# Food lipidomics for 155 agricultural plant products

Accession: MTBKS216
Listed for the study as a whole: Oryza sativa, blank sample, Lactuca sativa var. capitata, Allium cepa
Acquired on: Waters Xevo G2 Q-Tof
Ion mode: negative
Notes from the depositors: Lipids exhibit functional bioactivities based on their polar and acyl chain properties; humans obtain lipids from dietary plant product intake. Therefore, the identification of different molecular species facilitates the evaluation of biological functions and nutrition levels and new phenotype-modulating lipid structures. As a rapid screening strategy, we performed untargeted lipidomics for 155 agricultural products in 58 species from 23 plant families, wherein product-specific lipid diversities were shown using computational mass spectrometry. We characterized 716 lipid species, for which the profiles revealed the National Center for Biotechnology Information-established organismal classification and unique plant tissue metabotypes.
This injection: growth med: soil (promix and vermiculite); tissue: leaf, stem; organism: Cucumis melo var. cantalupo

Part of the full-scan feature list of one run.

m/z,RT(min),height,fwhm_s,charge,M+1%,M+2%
299.2070,12.47,5.3e2,2,-,-,-
195.8124,12.47,4.2e2,3,-,-,-
693.4408,12.48,6.2e2,3,-,-,-
695.4751,12.48,4.7e2,3,1,24,-
130.9934,12.48,3.9e2,2,-,-,-
692.4355,12.48,2.3e2,4,-,-,-
672.4711,12.49,3.2e2,3,-,-,-
134.0416,12.49,2.3e2,1,-,-,-
299.2009,12.49,5.9e2,2,1,27,-
695.4502,12.49,4.5e2,2,-,-,-
324.7180,12.49,2.2e2,2,-,-,-
255.8191,12.49,1.9e2,2,-,-,-
243.8942,12.50,2.2e2,3,-,-,-
671.4560,12.50,5.4e2,4,-,-,-
694.4479,12.50,3.2e2,2,-,-,-
197.8056,12.51,6.8e2,1,-,-,-
136.0537,12.51,2.0e2,2,-,-,-
756.4376,12.51,2.3e2,2,-,-,-
106.0395,12.51,1.9e2,2,-,-,-
670.4494,12.52,3.8e2,2,-,-,-
146.9676,12.53,4.3e2,6,-,-,-
195.8124,12.53,3.9e2,4,-,-,-
221.8442,12.53,2.3e2,6,-,-,-
672.4596,12.54,3.0e2,2,-,-,-
219.8412,12.54,2.9e2,1,-,-,-
130.9908,12.55,3.2e2,2,-,-,-
695.4566,12.55,2.6e2,2,-,-,-
199.8082,12.55,2.1e2,6,-,-,-
124.0538,12.55,2.1e2,1,-,-,-
106.0424,12.55,2.8e2,3,-,-,-
299.1990,12.56,3.9e2,2,-,-,-
695.4659,12.56,4.4e2,4,-,-,-
180.8630,12.56,2.0e2,3,-,-,-
699.4921,12.56,1.9e2,2,-,-,-
119.0253,12.57,3.1e2,3,-,-,-
670.4483,12.58,5.1e2,2,-,-,-
197.8059,12.58,4.8e2,2,-,-,-
125.0374,12.59,2.5e2,2,-,-,-
123.0581,12.59,2.5e2,2,-,-,-
320.7185,12.59,5.0e2,5,-,-,-
101.9343,12.59,2.6e2,3,-,-,-
693.4499,12.59,5.2e2,4,1,46,-
243.8973,12.59,4.3e2,3,-,-,-
144.8776,12.59,2.3e2,2,-,-,-
134.0313,12.60,2.3e2,2,-,-,-
322.7166,12.61,4.2e2,8,-,-,-
299.2044,12.62,4.3e2,6,-,-,-
696.4785,12.62,2.0e2,3,-,-,-
695.4592,12.62,4.4e2,2,-,-,-
195.8075,12.63,2.4e2,2,-,-,-
204.9347,12.63,2.1e2,3,-,-,-
691.4355,12.63,4.5e2,2,-,-,-
243.8962,12.63,3.2e2,2,-,-,-
134.0375,12.63,2.6e2,3,-,-,-
148.0520,12.64,2.3e2,3,-,-,-
144.8841,12.65,5.1e2,3,-,-,-
144.8798,12.66,4.3e2,2,-,-,-
754.4347,12.66,2.6e2,4,-,-,-
159.9827,12.67,2.6e2,1,-,-,-
142.8840,12.67,3.9e2,2,-,-,-
197.8080,12.68,3.6e2,5,-,-,-
187.9434,12.68,2.4e2,3,-,-,-
694.4481,12.68,3.3e2,2,-,-,-
221.8473,12.68,2.3e2,2,-,-,-
144.0537,12.68,2.1e2,2,-,-,-
219.8452,12.69,5.4e2,2,-,-,-
123.0570,12.69,2.3e2,5,-,-,-
243.9013,12.70,3.8e2,5,-,-,-
245.9489,12.70,2.2e2,2,-,-,-
189.8613,12.70,2.1e2,2,-,-,-
120.0585,12.71,2.7e2,2,-,-,-
696.4646,12.71,2.5e2,2,-,-,-
119.9491,12.71,2.3e2,4,-,-,-
257.8207,12.71,2.9e2,2,-,-,-
107.0244,12.72,2.9e2,4,-,-,-
691.4359,12.72,3.8e2,2,1,50,-
670.4531,12.72,6.7e2,2,-,-,-
142.8810,12.72,2.8e2,6,-,-,-
756.4370,12.73,3.3e2,2,-,-,-
324.7153,12.73,2.8e2,2,-,-,-
695.4640,12.73,6.1e2,5,-,-,-
697.4702,12.74,3.5e2,1,-,-,-
187.9433,12.74,2.5e2,1,-,-,-
672.4632,12.75,4.2e2,4,-,-,-
694.4571,12.75,4.0e2,2,-,-,-
322.7207,12.75,3.1e2,2,-,-,-
122.0363,12.75,2.2e2,3,-,-,-
106.0404,12.75,1.9e2,2,-,-,-
255.8216,12.76,1.9e2,1,-,-,-
101.9362,12.76,1.9e2,1,-,-,-
107.0261,12.76,2.0e2,2,-,-,-
174.9555,12.77,2.7e2,2,-,-,-
189.8602,12.77,2.4e2,4,-,-,-
199.8004,12.77,2.3e2,2,-,-,-
146.9659,12.77,5.1e2,2,-,-,-
672.4724,12.77,3.0e2,3,-,-,-
216.8795,12.77,2.4e2,5,-,-,-
148.0509,12.78,4.6e2,2,-,-,-
137.0103,12.78,2.5e2,2,-,-,-
195.8110,12.78,3.4e2,8,-,-,-
121.0400,12.78,2.6e2,2,-,-,-
187.9428,12.79,2.3e2,2,-,-,-
187.8644,12.79,2.2e2,3,-,-,-
243.8980,12.80,5.2e2,4,-,-,-
197.8087,12.81,3.3e2,3,-,-,-
691.4360,12.82,6.7e2,10,1,62,-
650.8798,12.82,2.2e2,1,-,-,-
320.7185,12.83,4.6e2,3,-,-,-
221.8440,12.83,3.1e2,7,-,-,-
137.0127,12.83,2.5e2,2,-,-,-
257.8205,12.83,2.3e2,4,-,-,-
255.8215,12.84,3.0e2,5,-,-,-
134.0383,12.85,2.5e2,2,-,-,-
146.9662,12.86,4.4e2,2,-,-,-
324.7150,12.86,2.0e2,3,-,-,-
219.8483,12.86,6.9e2,8,-,-,-
694.4515,12.86,3.5e2,2,-,-,-
144.8832,12.86,3.3e2,2,-,-,-
1301.7561,12.86,3.2e2,1,-,-,-
695.4636,12.87,7.0e2,4,1,57,-
107.0277,12.87,3.2e2,2,-,-,-
692.4320,12.87,3.1e2,2,-,-,-
148.0516,12.88,2.2e2,2,-,-,-
174.9584,12.88,3.4e2,4,-,-,-
162.8410,12.88,2.0e2,2,-,-,-
136.0492,12.88,1.9e2,2,-,-,-
187.8605,12.90,3.0e2,5,-,-,-
124.0518,12.90,1.9e2,3,-,-,-
146.9670,12.90,5.9e2,3,-,-,-
130.9663,12.90,2.0e2,5,-,-,-
189.8601,12.91,4.9e2,1,-,-,-
672.4703,12.91,4.2e2,6,-,-,-
670.4539,12.92,4.7e2,6,-,-,-
324.7118,12.92,1.9e2,4,-,-,-
148.0535,12.92,1.9e2,2,-,-,-
697.4798,12.92,2.1e2,3,-,-,-
189.8643,12.92,1.9e2,2,-,-,-
134.0327,12.92,1.9e2,4,-,-,-
142.8810,12.93,2.1e2,2,-,-,-
121.0421,12.94,3.1e2,2,-,-,-
692.4361,12.94,2.8e2,3,-,-,-
318.7257,12.94,2.1e2,2,-,-,-
322.7143,12.94,4.7e2,4,-,-,-
693.4491,12.95,5.8e2,4,-,-,-
158.9761,12.95,4.6e2,4,-,-,-
695.4638,12.95,4.5e2,3,-,-,-
146.9652,12.97,6.8e2,2,-,-,-
162.8371,12.97,5.9e2,1,-,-,-
107.0246,12.97,2.8e2,3,-,-,-
324.7175,12.97,2.5e2,4,-,-,-
160.8419,12.98,3.7e2,2,-,-,-
106.0417,12.98,2.4e2,6,-,-,-
130.9692,12.98,2.4e2,2,-,-,-
142.8849,12.98,1.9e2,2,-,-,-
320.7169,12.99,6.0e2,5,-,-,-
695.4730,13.00,4.3e2,2,-,-,-
226.8972,13.00,2.0e2,3,-,-,-
137.0063,13.01,1.9e2,4,-,-,-
219.8462,13.01,5.6e2,2,-,-,-
221.8443,13.01,3.2e2,6,-,-,-
134.0335,13.01,2.4e2,5,-,-,-
304.9146,13.01,4.1e2,2,-,-,-
174.9556,13.02,6.7e2,5,-,-,-
691.4404,13.02,4.3e2,2,-,-,-
146.9661,13.02,5.2e2,2,-,-,-
819.5346,13.03,2.2e2,3,-,-,-
142.8830,13.03,2.1e2,3,-,-,-
692.4312,13.03,1.9e2,2,-,-,-
322.7140,13.04,4.0e2,3,-,-,-
263.8890,13.05,2.1e2,2,-,-,-
144.8831,13.05,2.8e2,2,-,-,-
695.4606,13.05,2.3e2,4,-,-,-
136.0510,13.05,2.1e2,3,-,-,-
691.4317,13.06,3.0e2,2,-,-,-
130.9674,13.06,3.0e2,2,-,-,-
693.4492,13.06,4.1e2,5,-,-,-
106.0430,13.07,2.8e2,2,-,-,-
320.7209,13.08,4.3e2,3,-,-,-
693.4594,13.08,2.8e2,3,-,-,-
695.4687,13.09,2.7e2,2,-,-,-
187.8633,13.09,3.2e2,4,-,-,-
148.0524,13.09,2.4e2,2,-,-,-
132.8681,13.10,2.2e2,1,-,-,-
109.0409,13.11,4.2e2,2,-,-,-
691.4286,13.11,4.0e2,1,1,34,-
162.8406,13.11,3.0e2,3,-,-,-
160.8437,13.11,4.2e2,5,-,-,-
121.0396,13.11,3.3e2,2,-,-,-
174.9578,13.12,5.2e2,5,-,-,-
137.0077,13.12,2.3e2,3,-,-,-
219.8443,13.13,5.3e2,3,-,-,-
669.4586,13.14,4.1e2,2,-,-,-
132.8668,13.14,3.1e2,3,-,-,-
137.0107,13.14,3.1e2,1,-,-,-
691.4273,13.14,2.7e2,1,-,-,-
189.8589,13.14,2.4e2,7,-,-,-
257.8198,13.14,2.3e2,3,-,-,-
694.4523,13.14,2.0e2,2,-,-,-
255.8250,13.14,3.2e2,1,-,-,-
221.8444,13.15,4.1e2,4,-,-,-
162.8445,13.15,3.6e2,2,-,-,-
137.0342,13.15,2.4e2,2,-,-,-
210.9472,13.16,4.1e2,1,-,-,-
107.0257,13.16,2.7e2,3,-,-,-
322.7158,13.16,4.6e2,5,-,-,-
214.8817,13.16,2.9e2,1,-,-,-
144.8869,13.16,2.7e2,3,-,-,-
160.8442,13.16,3.8e2,3,-,-,-
261.8992,13.16,2.7e2,3,-,-,-
146.9644,13.17,4.3e2,2,-,-,-
123.0550,13.17,2.5e2,6,-,-,-
257.8202,13.17,1.9e2,2,-,-,-
174.9520,13.18,2.7e2,2,-,-,-
134.8644,13.18,3.3e2,2,-,-,-
197.8064,13.18,2.3e2,4,-,-,-
324.7195,13.19,3.0e2,1,-,-,-
278.7352,13.19,2.7e2,2,-,-,-
180.9282,13.19,3.0e2,1,-,-,-
174.9572,13.20,4.8e2,2,-,-,-
670.4523,13.20,2.1e2,4,-,-,-
199.8023,13.21,4.5e2,1,-,-,-
276.7387,13.21,3.3e2,2,-,-,-
221.8449,13.22,4.5e2,3,-,-,-
219.8454,13.23,6.0e2,5,-,-,-
189.8586,13.23,2.5e2,1,-,-,-
106.0398,13.23,2.0e2,5,-,-,-
187.8609,13.24,4.7e2,9,-,-,-
243.8989,13.24,2.4e2,2,-,-,-
136.0520,13.25,2.2e2,3,-,-,-
195.8138,13.25,4.2e2,2,-,-,-
160.8440,13.25,3.7e2,2,-,-,-
322.7150,13.26,3.5e2,7,-,-,-
189.8583,13.26,3.2e2,3,-,-,-
671.4601,13.26,2.7e2,2,-,-,-
146.9637,13.26,2.3e2,6,-,-,-
691.4254,13.26,2.0e2,5,-,-,-
669.4409,13.27,2.9e2,2,-,-,-
210.9492,13.28,3.5e2,2,-,-,-
132.8664,13.29,5.3e2,6,-,-,-
199.8081,13.29,2.4e2,5,-,-,-
221.8411,13.29,4.6e2,3,-,-,-
137.0057,13.29,2.2e2,2,-,-,-
121.0423,13.29,1.9e2,3,-,-,-
160.8422,13.30,2.0e2,2,-,-,-
197.8093,13.31,4.7e2,6,-,-,-
189.8615,13.31,3.2e2,1,-,-,-
180.9262,13.32,4.9e2,3,-,-,-
261.8873,13.32,2.3e2,2,-,-,-
148.0491,13.32,2.1e2,2,-,-,-
669.4523,13.33,2.5e2,3,-,-,-
144.8800,13.34,2.4e2,4,-,-,-
180.9226,13.34,5.2e2,3,-,-,-
219.8465,13.34,4.9e2,2,-,-,-
199.8052,13.35,2.8e2,2,-,-,-
182.9221,13.35,4.8e2,4,-,-,-
106.0400,13.35,2.9e2,1,-,-,-
142.8830,13.35,2.5e2,3,-,-,-
221.8455,13.36,3.6e2,4,-,-,-
106.0439,13.37,2.9e2,2,-,-,-
130.0414,13.37,2.9e2,3,-,-,-
137.0085,13.37,3.9e2,4,-,-,-
132.8664,13.38,4.7e2,3,-,-,-
232.7624,13.38,2.6e2,3,-,-,-
136.0518,13.38,2.4e2,2,-,-,-
189.8629,13.38,4.5e2,4,-,-,-
178.9805,13.38,2.2e2,2,-,-,-
187.8635,13.38,4.8e2,2,-,-,-
162.8354,13.39,2.8e2,1,-,-,-
324.7094,13.39,1.9e2,2,-,-,-
210.9478,13.39,3.8e2,3,-,-,-
162.8389,13.39,2.8e2,4,-,-,-
320.7166,13.40,2.8e2,3,-,-,-
182.9257,13.40,2.7e2,2,-,-,-
219.8486,13.41,5.5e2,4,-,-,-
144.8808,13.41,2.4e2,3,-,-,-
106.0404,13.41,2.0e2,3,-,-,-
123.0576,13.42,3.0e2,2,-,-,-
174.9547,13.42,2.5e2,3,-,-,-
197.8039,13.43,5.1e2,2,-,-,-
214.8791,13.43,2.3e2,2,-,-,-
121.0406,13.43,3.4e2,3,-,-,-
322.7132,13.43,3.1e2,4,-,-,-
136.8594,13.43,2.7e2,3,-,-,-
136.8654,13.43,2.5e2,3,-,-,-
203.9402,13.43,2.3e2,4,-,-,-
160.8419,13.44,5.0e2,1,-,-,-
182.9585,13.44,2.6e2,2,-,-,-
162.8403,13.45,2.9e2,4,-,-,-
136.0508,13.45,2.4e2,2,-,-,-
107.0261,13.45,2.2e2,2,-,-,-
195.8106,13.46,4.9e2,3,-,-,-
243.9038,13.46,3.3e2,3,-,-,-
322.7209,13.46,2.1e2,2,-,-,-
199.8040,13.46,2.0e2,2,-,-,-
141.8684,13.46,2.0e2,6,-,-,-
146.9658,13.47,2.6e2,4,-,-,-
187.8626,13.48,3.6e2,2,-,-,-
210.9487,13.48,5.8e2,2,-,-,-
107.0239,13.49,3.3e2,3,-,-,-
174.9534,13.49,2.3e2,3,-,-,-
199.8009,13.49,2.6e2,2,-,-,-
320.7196,13.50,3.5e2,7,-,-,-
232.7690,13.50,2.2e2,1,-,-,-
255.8252,13.50,1.9e2,2,-,-,-
256.9601,13.50,3.2e2,2,-,-,-
148.0563,13.50,2.5e2,2,-,-,-
206.9740,13.50,2.3e2,2,-,-,-
137.0068,13.51,3.1e2,2,-,-,-
322.7188,13.51,2.5e2,3,-,-,-
221.8442,13.51,5.1e2,3,-,-,-
189.8582,13.51,4.0e2,3,-,-,-
160.8451,13.51,3.4e2,3,-,-,-
199.8108,13.51,2.0e2,2,-,-,-
243.9031,13.52,2.8e2,4,-,-,-
100.9326,13.52,2.1e2,2,-,-,-
232.7647,13.53,3.9e2,1,-,-,-
178.9771,13.53,2.0e2,5,-,-,-
322.7126,13.53,3.6e2,2,-,-,-
669.4641,13.53,2.2e2,2,1,52,-
134.8672,13.54,6.1e2,7,-,-,-
162.8356,13.54,3.6e2,4,-,-,-
123.0587,13.56,2.6e2,1,-,-,-
107.0211,13.56,2.2e2,1,-,-,-
136.8603,13.56,2.2e2,3,-,-,-
219.8465,13.57,4.5e2,7,-,-,-
187.8629,13.58,4.8e2,1,-,-,-
243.8946,13.58,3.4e2,1,-,-,-
106.0426,13.58,2.6e2,3,-,-,-
121.0428,13.58,2.2e2,2,-,-,-
180.9238,13.58,5.9e2,2,-,-,-
199.8045,13.58,3.2e2,4,-,-,-
132.8686,13.59,6.3e2,2,-,-,-
320.7181,13.59,4.7e2,3,-,-,-
182.9214,13.59,3.8e2,12,-,-,-
341.0509,13.59,2.5e2,3,-,-,-
693.4398,13.59,2.1e2,2,-,-,-
121.0404,13.60,3.1e2,2,-,-,-
195.8131,13.61,5.5e2,6,-,-,-
162.8387,13.61,2.3e2,6,-,-,-
219.8493,13.61,5.0e2,4,-,-,-
178.9831,13.61,5.0e2,2,-,-,-
232.7656,13.61,2.2e2,4,-,-,-
221.8419,13.61,3.5e2,2,-,-,-
123.0548,13.61,3.2e2,2,-,-,-
162.8414,13.62,3.1e2,2,-,-,-
253.0020,13.63,2.4e2,2,-,-,-
219.8452,13.63,6.0e2,2,-,-,-
164.8377,13.63,3.6e2,3,-,-,-
322.7220,13.63,2.9e2,4,-,-,-
180.9219,13.64,3.2e2,2,-,-,-
318.7206,13.65,2.2e2,3,-,-,-
124.0532,13.65,3.0e2,2,-,-,-
141.8683,13.65,3.7e2,4,-,-,-
206.9721,13.65,3.5e2,2,-,-,-
219.8486,13.66,4.7e2,3,-,-,-
324.7122,13.66,4.2e2,2,-,-,-
221.8422,13.66,4.0e2,2,-,-,-
199.8071,13.66,3.9e2,4,-,-,-
146.9631,13.66,3.2e2,3,-,-,-
214.8791,13.66,2.1e2,2,-,-,-
160.8436,13.67,6.7e2,1,-,-,-
243.8969,13.67,3.2e2,4,-,-,-
219.8445,13.68,7.5e2,4,-,-,-
142.8820,13.68,2.6e2,1,-,-,-
199.8044,13.68,2.2e2,3,-,-,-
320.7192,13.68,3.3e2,5,-,-,-
134.8659,13.69,5.8e2,9,-,-,-
243.9017,13.69,2.5e2,3,-,-,-
168.8877,13.69,2.0e2,4,-,-,-
255.8248,13.70,2.3e2,8,-,-,-
137.0079,13.70,3.2e2,2,-,-,-
136.0529,13.70,2.4e2,4,-,-,-
168.8905,13.71,4.5e2,2,-,-,-
174.9582,13.71,2.1e2,2,-,-,-
257.8215,13.71,1.9e2,4,-,-,-
180.8406,13.72,5.5e2,2,-,-,-
210.9499,13.72,3.3e2,5,-,-,-
142.8820,13.72,3.3e2,4,-,-,-
160.8394,13.72,4.6e2,5,-,-,-
197.8086,13.72,7.2e2,5,-,-,-
187.8605,13.72,3.0e2,5,-,-,-
168.8834,13.72,2.0e2,1,-,-,-
122.0369,13.73,2.9e2,2,-,-,-
245.8979,13.73,2.6e2,1,-,-,-
324.7154,13.73,2.1e2,3,-,-,-
299.8602,13.74,3.2e2,2,-,-,-
216.8786,13.74,2.2e2,2,-,-,-
255.8207,13.74,2.2e2,2,-,-,-
320.7190,13.75,2.8e2,3,-,-,-
184.9187,13.75,2.4e2,2,-,-,-
341.0470,13.75,2.8e2,2,-,-,-
180.8393,13.76,6.5e2,6,-,-,-
219.8499,13.76,5.0e2,2,-,-,-
162.8397,13.76,3.7e2,6,-,-,-
245.8870,13.76,3.0e2,1,-,-,-
187.8575,13.77,2.9e2,2,-,-,-
134.0382,13.77,2.2e2,2,-,-,-
180.9230,13.77,3.2e2,4,-,-,-
182.9190,13.77,3.2e2,5,-,-,-
256.9547,13.77,1.9e2,3,-,-,-
